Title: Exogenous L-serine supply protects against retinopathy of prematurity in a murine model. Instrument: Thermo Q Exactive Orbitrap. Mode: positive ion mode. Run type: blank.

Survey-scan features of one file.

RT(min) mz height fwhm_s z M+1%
25.83 372.149 1.2e4 22 - -
25.83 249.024 1.1e4 16 - -
25.83 225.195 7.1e3 19 - -
25.83 153.091 6.8e3 25 - -
25.83 334.859 6.4e3 36 - -
25.83 107.086 6.0e3 29 - -
25.83 279.231 5.7e3 18 - -
25.83 75.056 5.6e3 25 - -
25.87 98.060 6.4e3 74 - -
25.90 195.087 5.9e3 81 - -
25.94 74.086 1.2e4 12 - -
25.94 146.948 7.9e3 14 - -
25.94 286.041 7.6e3 52 - -
25.94 359.239 6.6e3 81 - -
25.96 243.206 6.0e3 103 - -
25.96 152.081 5.8e3 66 - -
25.96 353.904 5.7e3 18 - -
25.96 224.048 5.6e3 44 - -
25.99 178.950 5.9e3 23 - -
25.99 314.268 5.7e3 124 - -
25.99 156.101 5.6e3 29 - -
26.06 225.195 6.1e3 34 - -
26.06 187.143 5.6e3 12 - -
26.06 221.897 5.5e3 25 - -
26.08 84.676 5.7e3 15 - -
26.10 145.014 2.1e4 43 - -
26.10 74.108 1.3e4 51 - -
26.10 334.859 6.4e3 113 - -
26.15 304.247 8.0e3 111 - -
26.15 122.008 7.7e3 39 - -
26.15 252.996 7.6e3 138 - -
26.15 183.101 6.7e3 26 - -
26.15 304.935 6.7e3 30 - -
26.15 380.857 6.1e3 8 - -
26.15 368.882 5.6e3 28 - -
26.15 225.041 5.5e3 25 - -
26.17 99.092 8.7e3 18 - -
26.17 164.136 7.9e3 259 - -
26.17 213.126 7.5e3 223 - -
26.17 85.040 6.6e3 164 - -
26.17 279.100 6.2e3 150 - -
26.17 360.850 6.2e3 23 - -
26.17 112.095 6.1e3 22 - -
26.17 258.975 6.0e3 22 - -
26.17 126.066 5.7e3 81 - -
26.17 184.919 5.6e3 29 - -
26.19 399.346 5.8e3 37 - -
26.22 174.038 7.1e3 208 - -
26.22 276.107 6.6e3 230 - -
26.22 145.133 5.9e3 11 - -
26.29 110.060 6.0e3 18 - -
26.29 265.034 5.7e3 81 - -
26.31 311.261 7.3e3 41 - -
26.31 239.997 6.8e3 90 - -
26.31 120.081 5.8e3 33 - -
26.33 78.985 6.4e3 79 - -
26.36 172.169 6.7e3 154 - -
26.36 84.676 6.5e3 76 - -
26.36 347.144 6.4e3 18 - -
26.36 293.062 6.2e3 44 - -
26.36 122.969 5.9e3 30 - -
26.36 69.893 5.7e3 32 - -
26.36 164.128 5.5e3 26 - -
26.38 144.950 2.1e4 21 - -
26.38 212.164 6.4e3 88 - -
26.38 142.086 6.2e3 44 - -
26.38 290.085 6.1e3 124 - -
26.38 169.133 5.5e3 47 - -
26.42 74.109 1.1e4 12 - -
26.45 121.047 6.3e3 61 - -
26.47 380.857 7.0e3 88 - -
26.47 172.042 6.5e3 189 - -
26.49 285.007 7.2e3 121 - -
26.49 167.025 5.6e3 48 - -
26.49 183.101 5.6e3 26 - -
26.49 154.133 5.5e3 58 - -
26.52 78.985 6.0e3 47 - -
26.52 94.065 5.8e3 19 - -
26.54 317.977 5.7e3 22 - -
26.56 148.096 7.1e3 56 - -
26.56 322.846 6.1e3 115 - -
26.58 298.967 5.6e3 34 - -
26.63 224.048 5.7e3 7 - -
26.65 246.155 7.6e3 335 - -
26.68 233.062 6.3e3 95 - -
26.70 134.117 6.5e3 23 - -
26.70 72.045 6.2e3 60 - -
26.70 236.908 5.5e3 21 - -
26.72 89.940 6.5e3 109 - -
26.72 221.897 6.3e3 38 - -
26.72 79.042 6.0e3 45 - -
26.74 105.954 3.8e4 72 - -
26.79 74.072 8.5e3 324 - -
26.79 100.040 6.1e3 47 - -
26.79 88.458 5.6e3 67 - -
26.81 138.091 6.7e3 309 - -
26.81 360.851 6.1e3 17 - -
26.84 132.047 8.0e3 43 - -
26.84 122.969 5.7e3 29 - -
26.86 184.180 6.9e3 231 - -
26.86 139.050 6.7e3 43 - -
26.88 368.882 7.3e3 58 - -
26.91 144.951 1.7e4 14 - -
26.91 74.086 1.0e4 14 - -
26.91 146.948 8.8e3 11 - -
26.91 192.159 7.4e3 118 - -
26.91 113.054 6.5e3 52 - -
26.91 120.081 6.5e3 147 - -
26.91 224.048 6.0e3 23 - -
26.91 150.026 5.9e3 12 - -
26.91 111.081 5.6e3 41 - -
26.93 145.014 1.7e4 18 - -
26.93 129.054 7.5e3 43 - -
26.93 134.117 6.3e3 106 - -
26.93 115.087 5.9e3 151 - -
26.95 83.050 7.2e3 143 - -
26.95 78.357 6.9e3 99 - -
26.95 377.941 6.1e3 19 - -
26.95 319.008 5.9e3 21 - -
26.97 374.852 6.4e3 74 - -
26.97 110.060 5.6e3 62 - -
27.00 84.676 7.3e3 45 - -
27.00 107.086 5.5e3 12 - -
27.02 173.128 6.2e3 38 - -
27.04 95.049 6.4e3 45 - -
27.04 142.086 6.0e3 38 - -
27.04 311.261 5.7e3 63 - -
27.09 165.113 6.4e3 45 - -
27.09 120.982 6.2e3 7 - -
27.09 274.909 6.2e3 7 - -
27.11 246.937 5.8e3 45 - -
27.16 144.950 1.9e4 12 - -
27.18 317.977 6.9e3 67 - -
27.20 122.969 6.2e3 14 - -
27.23 139.050 6.9e3 52 - -
27.23 160.901 6.3e3 23 - -
27.23 293.115 5.7e3 80 - -
27.25 74.109 1.2e4 55 - -
27.25 215.157 6.1e3 34 - -
27.27 74.086 9.0e3 7 - -
27.27 120.982 5.8e3 12 - -
27.29 187.143 6.1e3 61 - -
27.34 306.851 6.3e3 22 - -
27.41 360.850 6.0e3 21 - -
27.41 279.231 5.6e3 19 - -
27.43 399.346 6.4e3 41 - -
27.43 296.045 6.2e3 48 - -
27.43 239.997 6.1e3 52 - -
27.43 123.117 5.6e3 16 - -
27.45 126.066 5.8e3 22 - -
27.48 276.927 6.4e3 23 - -
27.48 122.008 6.2e3 34 - -
27.48 125.096 5.7e3 14 - -
27.50 74.086 1.2e4 23 - -
27.52 83.086 5.8e3 22 - -
27.55 105.954 3.2e4 117 - -
27.55 324.146 6.6e3 222 - -
27.55 304.935 6.2e3 33 - -
27.55 144.065 6.0e3 10 - -
27.55 84.676 5.7e3 22 - -
27.59 219.898 6.1e3 43 - -
27.62 122.008 6.8e3 29 - -
27.62 181.118 6.0e3 99 - -
27.62 120.089 5.7e3 63 - -
27.66 279.101 6.8e3 114 - -
27.66 73.065 6.5e3 67 - -
27.66 201.005 6.2e3 30 - -
27.68 212.164 5.6e3 26 - -
27.75 359.239 6.3e3 14 - -
27.75 129.054 5.6e3 37 - -
27.75 474.892 5.5e3 22 - -
27.80 112.076 6.1e3 12 - -
27.80 95.049 5.9e3 26 - -
27.82 394.955 7.6e3 85 - -
27.84 321.912 6.8e3 106 - -
27.84 97.040 5.6e3 14 - -
27.84 221.871 5.5e3 106 - -
27.84 222.914 5.5e3 7 - -
27.89 285.007 6.9e3 74 - -
27.89 212.961 6.4e3 260 - -
27.89 192.159 5.7e3 71 - -
27.91 173.128 6.6e3 18 - -
27.91 224.048 6.1e3 56 - -
27.91 132.047 6.1e3 80 - -
27.91 225.195 5.9e3 74 - -
27.96 74.086 1.0e4 7 - -
27.96 78.357 6.8e3 15 - -
27.96 225.041 6.6e3 159 - -
27.96 341.014 5.8e3 80 - -
27.98 145.014 1.8e4 58 - -
27.98 142.086 7.2e3 25 - -
28.00 113.054 5.8e3 54 - -
28.03 380.857 6.0e3 66 - -
28.05 145.133 6.9e3 21 - -
28.05 218.983 6.8e3 186 - -
28.05 123.080 5.7e3 30 - -
28.07 353.904 7.0e3 113 - -
28.10 278.909 6.2e3 45 - -
28.12 377.940 6.1e3 45 - -
28.17 153.091 6.4e3 194 - -
28.17 125.096 5.8e3 37 - -
28.19 167.037 6.1e3 47 - -
28.28 74.109 1.0e4 54 - -
28.30 200.127 6.8e3 37 - -
28.30 154.133 6.3e3 63 - -
28.30 95.049 6.0e3 30 - -
28.30 190.126 5.9e3 38 - -
28.30 212.164 5.7e3 33 - -
28.30 126.066 5.5e3 26 - -
28.33 172.169 5.9e3 19 - -
28.33 322.846 5.7e3 8 - -
28.35 72.045 7.3e3 43 - -
28.35 290.085 6.4e3 99 - -
28.35 156.101 5.8e3 111 - -
28.35 315.919 5.7e3 10 - -
28.37 276.927 6.4e3 62 - -
28.39 101.984 5.5e3 18 - -
28.44 304.247 6.9e3 136 - -
28.49 111.081 6.2e3 16 - -
28.49 314.268 6.1e3 63 - -
28.51 264.040 7.0e3 188 - -
28.51 226.091 5.7e3 49 - -
28.51 147.977 5.6e3 37 - -
28.51 249.024 5.5e3 40 - -
28.53 311.003 6.3e3 41 - -
28.53 112.076 6.2e3 55 - -
28.55 84.677 7.2e3 111 - -
28.58 252.996 5.9e3 41 - -
28.58 145.133 5.6e3 18 - -
28.60 110.060 6.9e3 77 - -
28.60 377.940 5.9e3 30 - -
28.60 430.886 5.8e3 15 - -
28.60 79.042 5.8e3 34 - -
28.69 157.170 7.1e3 6 - -
28.69 78.357 6.3e3 59 - -
28.71 372.149 1.4e4 8 - -
28.71 74.086 1.4e4 50 - -
28.71 85.040 7.5e3 26 - -
28.71 111.117 7.2e3 62 - -
28.71 75.056 6.7e3 77 - -
28.71 69.045 6.3e3 8 - -
28.71 126.066 6.1e3 45 - -
28.76 156.102 6.9e3 34 - -
28.76 129.054 6.1e3 85 - -
28.76 284.294 5.8e3 27 - -
28.76 225.195 5.5e3 65 - -
28.78 169.133 6.8e3 174 - -
28.78 122.008 5.9e3 21 - -
28.83 222.914 5.8e3 60 - -
28.83 201.005 5.6e3 88 - -
28.87 122.969 6.1e3 29 - -
28.87 158.117 6.1e3 34 - -
28.87 313.982 6.0e3 36 - -
28.87 173.128 5.8e3 32 - -
28.87 95.061 5.8e3 30 - -
28.87 172.169 5.6e3 15 - -
28.90 140.107 7.3e3 93 - -
28.90 324.920 6.1e3 70 - -
28.90 122.008 6.0e3 12 - -
28.94 172.042 6.9e3 66 - -
28.97 194.153 7.4e3 78 - -
28.97 112.095 7.1e3 98 - -
28.99 78.985 6.7e3 115 - -
29.01 124.112 5.8e3 25 - -
29.01 111.081 5.5e3 47 - -
29.06 250.179 5.7e3 18 - -
29.10 84.676 6.3e3 15 - -
29.13 285.007 7.3e3 62 - -
29.15 242.105 6.2e3 37 - -
29.17 122.071 6.5e3 37 - -
29.17 331.063 6.3e3 15 - -
29.20 95.049 6.0e3 27 - -
29.20 378.861 6.0e3 8 - -
29.20 180.159 5.5e3 60 - -
29.22 145.014 1.2e4 11 - -
29.22 74.109 8.1e3 11 - -
29.24 322.847 6.0e3 15 - -
29.26 95.061 6.1e3 40 - -
29.38 142.086 6.7e3 19 - -
29.38 83.086 5.6e3 54 - -
29.38 161.092 5.6e3 6 - -
29.40 122.008 6.8e3 10 - -
29.40 139.050 6.5e3 52 - -
29.40 139.057 6.3e3 34 - -
29.45 353.935 7.0e3 43 - -
29.45 360.850 6.1e3 14 - -
29.49 181.118 7.0e3 56 - -
29.54 306.080 5.8e3 33 - -
29.54 158.117 5.6e3 15 - -
29.56 84.677 6.5e3 15 - -
29.56 474.892 5.7e3 21 - -
29.61 298.967 8.0e3 22 - -
29.61 83.050 7.0e3 58 - -
29.61 78.357 6.2e3 22 - -
29.61 399.346 6.0e3 11 - -
29.61 185.127 5.7e3 11 - -
29.63 190.126 7.3e3 70 - -
29.63 286.041 7.0e3 176 - -
29.79 314.268 5.5e3 7 - -
